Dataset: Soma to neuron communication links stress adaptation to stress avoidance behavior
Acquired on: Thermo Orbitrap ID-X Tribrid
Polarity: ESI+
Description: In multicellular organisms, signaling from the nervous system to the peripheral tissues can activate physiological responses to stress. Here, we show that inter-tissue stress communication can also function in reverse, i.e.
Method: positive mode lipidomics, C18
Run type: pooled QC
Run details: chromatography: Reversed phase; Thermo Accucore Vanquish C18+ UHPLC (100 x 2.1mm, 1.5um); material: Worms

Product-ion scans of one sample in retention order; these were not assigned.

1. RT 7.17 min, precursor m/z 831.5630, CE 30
<pre>
124.9994 | 3
184.0732 | 100
185.0766 | 29
186.0778 | 17
187.0812 | 2
</pre>

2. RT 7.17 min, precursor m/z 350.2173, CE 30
<pre>
81.0560 | 82
101.0594 | 86
151.0587 | 93
159.1809 | 100
</pre>

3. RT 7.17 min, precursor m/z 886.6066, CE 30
<pre>
184.0426 | 2
184.0732 | 100
185.0773 | 2
442.4835 | 2
443.5453 | 1
828.5582 | 5
</pre>

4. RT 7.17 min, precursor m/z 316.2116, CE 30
<pre>
52.9119 | 45
77.8838 | 40
111.0445 | 100
136.9215 | 49
156.0511 | 61
215.0110 | 48
304.0705 | 46
316.2137 | 99
</pre>

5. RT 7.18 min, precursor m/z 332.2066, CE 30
<pre>
50.4502 | 68
88.1123 | 100
125.1345 | 70
224.1159 | 62
</pre>

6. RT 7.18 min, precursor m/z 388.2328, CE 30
<pre>
55.7329 | 26
88.1120 | 100
116.8842 | 31
260.1005 | 25
</pre>

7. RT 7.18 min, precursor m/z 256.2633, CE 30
<pre>
53.6265 | 15
54.2879 | 16
55.6825 | 15
180.9391 | 17
256.2629 | 100
</pre>

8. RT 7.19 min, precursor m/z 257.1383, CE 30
<pre>
138.8788 | 100
</pre>

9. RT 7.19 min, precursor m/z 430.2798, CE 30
<pre>
57.2903 | 39
74.3196 | 40
88.1119 | 100
88.1561 | 40
101.7334 | 44
294.3970 | 42
</pre>

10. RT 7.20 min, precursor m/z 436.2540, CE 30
<pre>
103.6460 | 31
148.6724 | 33
149.0236 | 100
174.8839 | 32
</pre>

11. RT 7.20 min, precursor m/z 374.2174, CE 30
<pre>
88.1117 | 100
144.1113 | 61
155.1738 | 59
164.9663 | 68
223.9098 | 60
</pre>

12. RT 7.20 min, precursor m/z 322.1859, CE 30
<pre>
52.1552 | 90
57.1850 | 99
58.7064 | 94
67.7407 | 96
206.6484 | 99
229.4453 | 100
240.7823 | 97
</pre>

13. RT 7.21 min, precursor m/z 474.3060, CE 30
<pre>
62.0388 | 65
88.1120 | 100
106.0410 | 71
117.1576 | 60
</pre>

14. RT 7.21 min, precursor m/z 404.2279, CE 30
<pre>
61.3180 | 64
61.9497 | 68
69.3256 | 59
80.5848 | 69
83.1717 | 61
88.1120 | 100
242.4349 | 73
329.7351 | 83
</pre>

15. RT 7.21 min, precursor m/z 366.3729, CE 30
<pre>
53.3335 | 24
76.2353 | 26
91.3316 | 22
199.0150 | 28
284.2943 | 50
366.3735 | 100
</pre>

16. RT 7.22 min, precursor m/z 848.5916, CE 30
<pre>
155.9922 | 3
184.0731 | 100
435.9649 | 3
524.3149 | 6
526.3318 | 6
665.4590 | 4
790.5314 | 7
</pre>

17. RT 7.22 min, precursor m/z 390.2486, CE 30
<pre>
71.0855 | 14
149.0230 | 100
167.0334 | 21
316.0888 | 11
342.1230 | 12
</pre>

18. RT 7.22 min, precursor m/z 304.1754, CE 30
<pre>
100.9778 | 85
106.7180 | 100
127.1117 | 96
139.4852 | 93
168.6155 | 90
</pre>

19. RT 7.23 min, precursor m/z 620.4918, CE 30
<pre>
184.0737 | 86
277.3486 | 22
334.2427 | 100
352.2525 | 82
500.1740 | 23
584.4692 | 27
</pre>

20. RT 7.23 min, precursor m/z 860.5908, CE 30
<pre>
140.2223 | 9
161.4983 | 9
184.0731 | 100
221.7908 | 9
312.4814 | 13
679.8385 | 12
</pre>

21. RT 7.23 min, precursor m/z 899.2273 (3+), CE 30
<pre>
202.1082 | 59
216.1239 | 99
217.2147 | 46
284.1884 | 54
285.1792 | 46
325.7235 | 61
526.3320 | 62
828.1924 | 56
899.2322 | 100
2104.9932 | 53
2575.9685 | 58
</pre>

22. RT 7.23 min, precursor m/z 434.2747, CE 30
<pre>
88.1119 | 91
114.8817 | 56
118.0479 | 65
343.1959 | 100
371.4473 | 70
</pre>

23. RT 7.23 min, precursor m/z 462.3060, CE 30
<pre>
61.9073 | 38
67.9300 | 38
88.1122 | 51
283.2642 | 100
289.0338 | 38
</pre>

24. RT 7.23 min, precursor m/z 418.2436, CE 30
<pre>
51.7422 | 82
70.3782 | 90
88.1118 | 100
98.3706 | 80
159.8821 | 88
178.7725 | 75
</pre>

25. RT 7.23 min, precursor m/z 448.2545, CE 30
<pre>
50.9092 | 27
52.0144 | 31
88.1120 | 100
434.2943 | 35
</pre>

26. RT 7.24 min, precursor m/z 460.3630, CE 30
<pre>
114.1198 | 47
159.0652 | 100
308.0162 | 43
368.0011 | 44
383.3192 | 49
</pre>

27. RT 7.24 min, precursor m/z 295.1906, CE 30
<pre>
51.0675 | 88
72.9756 | 96
139.0322 | 100
</pre>

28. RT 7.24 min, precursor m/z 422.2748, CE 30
<pre>
63.6523 | 79
67.8103 | 80
77.6157 | 89
85.5268 | 74
93.9780 | 100
346.4637 | 98
</pre>

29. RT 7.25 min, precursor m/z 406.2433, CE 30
<pre>
50.8859 | 100
67.1133 | 81
79.5402 | 88
81.4605 | 93
84.6330 | 85
183.8529 | 93
279.5013 | 78
316.9962 | 91
</pre>

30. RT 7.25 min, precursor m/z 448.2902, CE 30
<pre>
74.9722 | 47
88.1119 | 100
183.4926 | 43
</pre>

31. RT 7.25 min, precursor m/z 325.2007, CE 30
<pre>
77.5198 | 78
87.3543 | 100
90.4185 | 81
98.7499 | 76
111.7235 | 86
152.1552 | 88
282.9788 | 83
</pre>

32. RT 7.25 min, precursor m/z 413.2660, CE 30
<pre>
72.0611 | 56
73.9871 | 70
251.8043 | 65
413.2686 | 100
</pre>

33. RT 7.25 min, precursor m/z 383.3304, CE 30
<pre>
59.6076 | 33
73.0312 | 36
94.3141 | 36
252.9636 | 35
383.3305 | 100
</pre>

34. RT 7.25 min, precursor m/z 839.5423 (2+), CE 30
<pre>
184.0525 | 5
184.0732 | 100
185.0772 | 8
524.3129 | 7
526.3273 | 9
527.3328 | 3
667.4688 | 23
668.4733 | 6
791.4692 | 8
792.4692 | 5
828.5547 | 4
850.5337 | 10
851.5608 | 4
1207.0977 | 3
</pre>

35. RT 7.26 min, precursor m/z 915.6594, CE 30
<pre>
169.6405 | 30
184.0740 | 100
484.6852 | 30
826.0479 | 30
</pre>

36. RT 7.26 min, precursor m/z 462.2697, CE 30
<pre>
55.5289 | 54
88.1119 | 68
103.5356 | 55
111.5155 | 52
165.3176 | 57
283.2627 | 100
</pre>

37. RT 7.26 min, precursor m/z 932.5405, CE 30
<pre>
146.9824 | 47
184.0737 | 27
558.2767 | 14
667.4714 | 100
791.4623 | 38
850.5325 | 24
</pre>

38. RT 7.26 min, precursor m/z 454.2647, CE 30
<pre>
52.6712 | 81
101.9840 | 92
113.8806 | 80
158.5051 | 100
166.1084 | 82
</pre>

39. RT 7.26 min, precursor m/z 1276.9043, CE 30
<pre>
184.0728 | 100
318.7408 | 60
328.3538 | 55
657.2924 | 71
925.8760 | 59
</pre>

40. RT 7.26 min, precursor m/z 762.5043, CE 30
<pre>
79.9376 | 22
86.0961 | 44
141.0052 | 24
146.9822 | 100
184.0734 | 83
437.7373 | 22
443.9687 | 23
579.4410 | 71
703.4253 | 58
</pre>

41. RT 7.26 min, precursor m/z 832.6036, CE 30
<pre>
87.0997 | 2
125.0001 | 3
127.0050 | 1
184.0733 | 100
185.0768 | 29
186.0776 | 27
187.0819 | 5
471.3841 | 1
</pre>

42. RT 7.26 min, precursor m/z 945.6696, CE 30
<pre>
154.8160 | 3
184.0733 | 100
283.2764 | 3
300.0150 | 11
301.0132 | 9
524.3162 | 8
525.3210 | 4
526.3278 | 6
527.3347 | 5
572.2191 | 3
773.0701 | 4
828.5538 | 6
</pre>

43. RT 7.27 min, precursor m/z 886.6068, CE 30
<pre>
124.9996 | 1
184.0733 | 100
185.0768 | 1
828.5557 | 4
</pre>

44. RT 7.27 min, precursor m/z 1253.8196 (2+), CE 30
<pre>
184.0732 | 100
524.3141 | 9
525.3154 | 4
526.3323 | 11
645.4973 | 4
667.4677 | 30
668.4759 | 10
791.4669 | 14
828.5565 | 8
829.5556 | 5
850.5320 | 20
851.5391 | 7
1361.9509 | 3
2240.7239 | 4
</pre>

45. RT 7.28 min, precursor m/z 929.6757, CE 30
<pre>
105.0007 | 44
184.0739 | 100
220.2551 | 39
405.7056 | 41
441.3429 | 43
804.2962 | 44
</pre>

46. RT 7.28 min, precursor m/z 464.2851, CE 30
<pre>
65.7870 | 98
114.0636 | 94
114.7416 | 97
143.2404 | 89
245.5292 | 94
324.0851 | 100
460.0714 | 89
</pre>

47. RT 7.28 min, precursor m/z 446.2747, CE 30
<pre>
88.1120 | 100
185.1873 | 58
267.7569 | 57
368.0846 | 61
</pre>

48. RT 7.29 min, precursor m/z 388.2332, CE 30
<pre>
54.0056 | 44
57.0506 | 41
88.1123 | 100
242.8635 | 39
246.1070 | 43
</pre>

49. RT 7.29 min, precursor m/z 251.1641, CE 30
<pre>
69.8550 | 100
181.8922 | 88
186.5254 | 98
</pre>

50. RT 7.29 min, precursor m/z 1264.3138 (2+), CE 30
<pre>
184.0736 | 7
184.3288 | 6
213.1414 | 6
335.9123 | 6
437.5814 | 6
667.4711 | 100
668.4735 | 67
669.4748 | 13
791.4628 | 39
792.4716 | 30
793.4703 | 9
850.5370 | 57
851.5443 | 40
1730.0750 | 6
</pre>

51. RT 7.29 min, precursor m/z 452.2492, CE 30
<pre>
62.2381 | 89
112.9975 | 81
291.7477 | 82
441.0867 | 100
</pre>

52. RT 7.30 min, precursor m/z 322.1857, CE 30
<pre>
50.0833 | 100
66.3977 | 86
68.3770 | 99
78.3501 | 96
92.5484 | 86
104.8929 | 90
142.2378 | 88
210.1770 | 92
</pre>

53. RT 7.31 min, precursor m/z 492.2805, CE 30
<pre>
99.0439 | 99
123.1528 | 80
303.3009 | 89
335.2266 | 100
350.3620 | 96
449.4880 | 88
</pre>

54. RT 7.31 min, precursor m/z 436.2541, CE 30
<pre>
149.0228 | 100
244.2690 | 43
271.1512 | 36
</pre>

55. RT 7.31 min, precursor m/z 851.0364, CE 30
<pre>
91.0541 | 3
93.0696 | 2
95.0852 | 2
119.0852 | 2
131.0854 | 2
146.9817 | 71
361.2739 | 4
487.2223 | 3
645.4868 | 8
646.4908 | 4
667.4696 | 100
668.4728 | 49
791.4616 | 18
792.4655 | 11
</pre>

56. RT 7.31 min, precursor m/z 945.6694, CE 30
<pre>
133.0501 | 6
167.1739 | 5
184.0731 | 100
185.0779 | 11
223.9995 | 5
300.0153 | 6
301.0145 | 8
302.0106 | 16
524.3074 | 8
525.3162 | 11
526.3225 | 7
605.0998 | 6
</pre>

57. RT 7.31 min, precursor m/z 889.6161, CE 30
<pre>
113.9038 | 12
184.0732 | 100
185.0763 | 27
407.0782 | 13
738.2827 | 13
</pre>

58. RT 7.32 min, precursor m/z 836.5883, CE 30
<pre>
132.7978 | 2
181.9775 | 2
184.0731 | 100
199.6733 | 2
475.9651 | 2
</pre>

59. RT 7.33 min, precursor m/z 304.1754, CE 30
<pre>
52.5238 | 100
105.3370 | 93
110.8341 | 88
181.5393 | 90
265.3954 | 94
</pre>

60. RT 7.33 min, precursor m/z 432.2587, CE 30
<pre>
56.1527 | 55
60.5710 | 52
65.2730 | 53
72.6842 | 56
88.1124 | 100
152.9478 | 53
</pre>

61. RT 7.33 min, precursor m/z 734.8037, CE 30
<pre>
84.0809 | 88
89.9089 | 31
102.0914 | 100
123.1170 | 52
166.1594 | 39
184.0731 | 46
202.1075 | 77
285.1860 | 32
364.8461 | 30
373.8081 | 28
385.2667 | 35
426.2788 | 35
609.4045 | 32
722.8077 | 68
</pre>

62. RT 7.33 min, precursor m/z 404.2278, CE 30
<pre>
88.1121 | 100
119.0739 | 98
120.0299 | 86
157.0734 | 94
</pre>

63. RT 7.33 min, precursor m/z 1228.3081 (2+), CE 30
<pre>
184.0732 | 100
189.3810 | 19
204.3670 | 25
667.4619 | 29
791.4694 | 28
949.5928 | 19
1158.4841 | 22
1958.8787 | 20
</pre>

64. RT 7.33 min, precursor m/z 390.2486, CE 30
<pre>
131.0406 | 10
149.0234 | 100
167.9522 | 10
246.8041 | 10
</pre>

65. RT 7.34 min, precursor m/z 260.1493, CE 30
<pre>
58.6905 | 74
62.2707 | 72
80.5943 | 68
82.6198 | 73
91.1514 | 74
97.0647 | 100
</pre>

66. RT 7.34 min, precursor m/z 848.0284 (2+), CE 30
<pre>
163.8041 | 10
174.5593 | 12
184.0735 | 100
265.0738 | 13
524.3160 | 33
526.3304 | 39
1415.1617 | 13
</pre>

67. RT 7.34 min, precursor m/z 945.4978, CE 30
<pre>
184.0731 | 100
300.0147 | 13
301.0128 | 8
524.3137 | 10
525.3153 | 5
526.3335 | 6
828.5584 | 4
830.3723 | 3
838.8798 | 3
904.9531 | 3
</pre>

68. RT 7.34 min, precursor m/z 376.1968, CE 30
<pre>
51.1187 | 81
155.9571 | 90
241.0395 | 79
327.9317 | 100
</pre>

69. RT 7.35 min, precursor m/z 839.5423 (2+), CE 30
<pre>
173.0979 | 3
184.0731 | 100
185.0760 | 4
278.9451 | 3
283.5826 | 3
524.3127 | 9
526.3321 | 5
667.4634 | 22
668.4789 | 8
791.4653 | 7
828.5574 | 5
850.5381 | 11
</pre>

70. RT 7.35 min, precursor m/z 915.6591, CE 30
<pre>
119.0858 | 52
157.1158 | 39
184.0732 | 100
276.7079 | 53
770.3151 | 45
</pre>

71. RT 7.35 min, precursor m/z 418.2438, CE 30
<pre>
52.7336 | 82
74.6474 | 74
80.9831 | 76
88.1121 | 100
116.5492 | 89
120.8647 | 74
135.7291 | 87
240.6356 | 81
257.6790 | 74
</pre>

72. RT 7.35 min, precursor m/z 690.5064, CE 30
<pre>
91.2487 | 3
112.4074 | 3
184.0731 | 100
185.0819 | 4
202.4834 | 3
254.9717 | 3
267.5736 | 3
</pre>

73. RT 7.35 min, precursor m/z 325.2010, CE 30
<pre>
77.5372 | 100
80.7072 | 93
139.6522 | 96
175.5514 | 86
201.9084 | 91
293.6582 | 87
315.9217 | 90
323.5719 | 83
</pre>

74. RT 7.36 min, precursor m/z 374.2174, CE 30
<pre>
52.1584 | 55
55.2542 | 48
88.1123 | 100
92.3648 | 54
107.8039 | 52
186.5926 | 57
194.1676 | 51
194.9916 | 51
</pre>

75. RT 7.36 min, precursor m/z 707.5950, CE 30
<pre>
166.1601 | 17
368.3519 | 76
423.3239 | 18
707.5994 | 100
</pre>

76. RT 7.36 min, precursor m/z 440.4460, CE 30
<pre>
54.6885 | 98
55.8046 | 83
74.7847 | 83
76.2410 | 81
175.0923 | 100
178.3343 | 89
246.8630 | 99
261.4133 | 83
</pre>

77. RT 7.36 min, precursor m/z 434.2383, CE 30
<pre>
74.0967 | 95
93.9235 | 85
99.0439 | 98
111.0797 | 91
184.0234 | 100
198.0853 | 87
249.2017 | 82
</pre>

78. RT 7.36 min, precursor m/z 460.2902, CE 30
<pre>
62.8970 | 34
88.1116 | 38
105.8716 | 38
159.0658 | 100
383.3159 | 80
</pre>

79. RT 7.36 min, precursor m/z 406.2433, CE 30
<pre>
50.3746 | 81
56.5143 | 80
63.1304 | 95
130.7924 | 100
145.8544 | 89
277.9915 | 87
</pre>

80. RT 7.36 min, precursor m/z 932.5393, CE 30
<pre>
146.9825 | 32
184.0741 | 25
201.9697 | 11
241.8672 | 10
455.9917 | 11
619.4788 | 10
667.4705 | 100
791.4610 | 34
850.5373 | 29
</pre>

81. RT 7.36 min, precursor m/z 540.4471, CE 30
<pre>
72.0257 | 39
89.0596 | 100
118.9284 | 41
133.0857 | 64
254.8293 | 35
489.3044 | 42
</pre>

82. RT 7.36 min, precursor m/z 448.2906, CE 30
<pre>
63.3371 | 27
78.6640 | 31
88.1120 | 100
119.2310 | 39
120.3652 | 31
147.2488 | 28
168.6263 | 29
368.6219 | 29
</pre>

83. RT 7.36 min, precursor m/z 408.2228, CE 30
<pre>
50.9166 | 82
73.8817 | 72
99.0440 | 100
101.0595 | 81
195.1223 | 75
229.2142 | 78
381.6934 | 70
</pre>

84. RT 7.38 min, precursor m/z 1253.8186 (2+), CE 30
<pre>
184.0735 | 100
261.3440 | 31
287.3413 | 29
954.0258 | 29
2086.4463 | 31
</pre>

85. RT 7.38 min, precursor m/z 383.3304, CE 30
<pre>
58.0018 | 22
81.0697 | 28
188.8844 | 21
218.9070 | 24
383.3281 | 100
</pre>

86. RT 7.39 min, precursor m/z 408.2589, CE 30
<pre>
87.8796 | 84
97.0650 | 100
99.0439 | 96
134.0383 | 98
235.8203 | 82
260.9126 | 79
</pre>

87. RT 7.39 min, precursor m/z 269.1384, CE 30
<pre>
104.9915 | 100
123.0800 | 89
172.0295 | 73
269.1369 | 95
</pre>

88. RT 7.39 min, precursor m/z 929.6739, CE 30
<pre>
158.8359 | 53
162.0520 | 53
184.0723 | 100
247.1549 | 48
265.9462 | 52
271.7398 | 49
543.9255 | 49
847.7031 | 55
</pre>

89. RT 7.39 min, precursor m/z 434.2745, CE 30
<pre>
74.0962 | 28
88.1119 | 100
111.1181 | 29
307.8342 | 32
</pre>

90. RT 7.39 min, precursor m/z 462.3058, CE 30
<pre>
82.5865 | 34
88.1122 | 100
92.6888 | 37
294.1309 | 37
405.2824 | 32
</pre>

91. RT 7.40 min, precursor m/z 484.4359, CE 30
<pre>
52.0423 | 18
153.7909 | 17
340.3201 | 100
484.4391 | 90
</pre>
